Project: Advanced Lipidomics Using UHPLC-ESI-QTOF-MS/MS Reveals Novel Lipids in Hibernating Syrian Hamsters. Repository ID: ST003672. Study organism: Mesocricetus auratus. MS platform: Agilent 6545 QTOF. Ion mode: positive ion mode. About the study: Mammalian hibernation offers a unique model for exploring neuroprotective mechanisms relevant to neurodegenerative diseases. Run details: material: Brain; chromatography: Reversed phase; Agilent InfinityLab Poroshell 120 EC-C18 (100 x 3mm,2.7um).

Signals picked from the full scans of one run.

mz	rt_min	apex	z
396.3077	11.27	3.4e2	-
363.3116	11.27	2.6e2	-
836.6020	11.29	1.6e3	1
902.6295	11.29	1.6e3	1
388.3170	11.29	6.6e2	-
842.6054	11.29	6.4e2	-
636.5917	11.29	5.7e2	-
618.5782	11.29	5.6e2	-
854.5242	11.29	5.0e2	-
415.2742	11.29	3.9e2	-
394.3524	11.31	1.4e3	-
401.3487	11.31	4.8e2	-
824.6979	11.31	4.6e2	-
918.6250	11.31	4.2e2	-
389.3960	11.31	3.3e2	-
740.6325	11.31	3.2e2	-
878.5868	11.31	3.0e2	-
704.5539	11.33	1.6e3	1
878.5258	11.33	4.6e2	-
131.1625	11.33	4.2e2	-
584.5256	11.33	3.8e2	-
796.5219	11.34	1.4e3	1
686.5309	11.34	6.3e2	-
725.6757	11.34	6.1e2	-
726.5405	11.34	5.7e2	-
429.3753	11.34	5.0e2	-
463.3159	11.34	4.5e2	-
666.6387	11.34	4.4e2	-
558.4328	11.34	3.4e2	-
670.5357	11.36	1.8e3	1
667.6692	11.36	1.0e3	1
167.1538	11.36	5.8e2	-
744.5544	11.36	5.6e2	-
711.6613	11.36	5.3e2	-
673.5125	11.36	5.2e2	-
610.5134	11.36	4.8e2	-
764.5730	11.36	4.3e2	-
443.3458	11.36	4.0e2	-
812.5385	11.36	3.1e2	-
540.4464	11.37	1.2e3	-
327.2005	11.37	4.3e2	-
601.4738	11.37	4.3e2	-
659.5147	11.37	3.9e2	-
312.3622	11.37	3.6e2	-
571.4288	11.37	2.5e2	-
571.4607	11.39	6.1e2	-
126.1271	11.39	3.4e2	-
782.5688	11.39	2.8e2	-
863.6220	11.41	1.0e3	1
803.6054	11.41	4.7e2	-
410.3243	11.41	4.4e2	-
622.5888	11.41	4.4e2	-
655.4688	11.41	3.7e2	-
804.5951	11.41	3.6e2	-
639.4954	11.43	1.4e3	1
104.1070	11.43	1.2e3	-
388.3936	11.43	1.1e3	-
842.5403	11.43	9.7e2	1
783.1000	11.43	6.3e2	-
870.6681	11.43	4.5e2	-
415.2725	11.43	3.2e2	-
444.3790	11.45	1.7e3	1
869.5599	11.45	1.6e3	-
785.0848	11.45	1.4e3	-
817.6931	11.45	8.3e2	1
596.5752	11.45	6.2e2	-
948.5869	11.45	6.0e2	-
972.5275	11.45	4.9e2	-
825.5781	11.45	4.0e2	-
964.5851	11.45	3.9e2	-
903.6344	11.45	3.4e2	-
896.6840	11.46	1.5e3	1
836.6009	11.46	1.2e3	-
609.5921	11.46	7.9e2	1
742.6152	11.46	5.0e2	-
930.5410	11.46	4.7e2	-
1525.1954	11.46	4.6e2	-
230.2481	11.46	3.4e2	-
774.6029	11.46	3.3e2	-
862.6187	11.48	1.4e3	-
506.3921	11.48	5.6e2	-
928.6438	11.48	5.4e2	-
427.3883	11.48	3.5e2	-
1550.2076	11.49	9.2e2	1
860.6150	11.49	7.6e2	-
540.3027	11.49	7.1e2	-
1608.2316	11.49	5.6e2	1
493.4193	11.49	4.3e2	-
100.0757	11.49	3.8e2	-
606.4608	11.49	3.4e2	-
399.3559	11.49	3.3e2	-
732.5931	11.49	3.2e2	-
770.5692	11.51	1.6e3	1
798.0918	11.51	1.2e3	2
435.3783	11.51	7.0e2	-
998.5453	11.51	6.8e2	1
792.5585	11.51	6.4e2	-
594.3498	11.51	6.2e2	-
1634.2489	11.51	4.8e2	1
949.5896	11.51	2.8e2	-
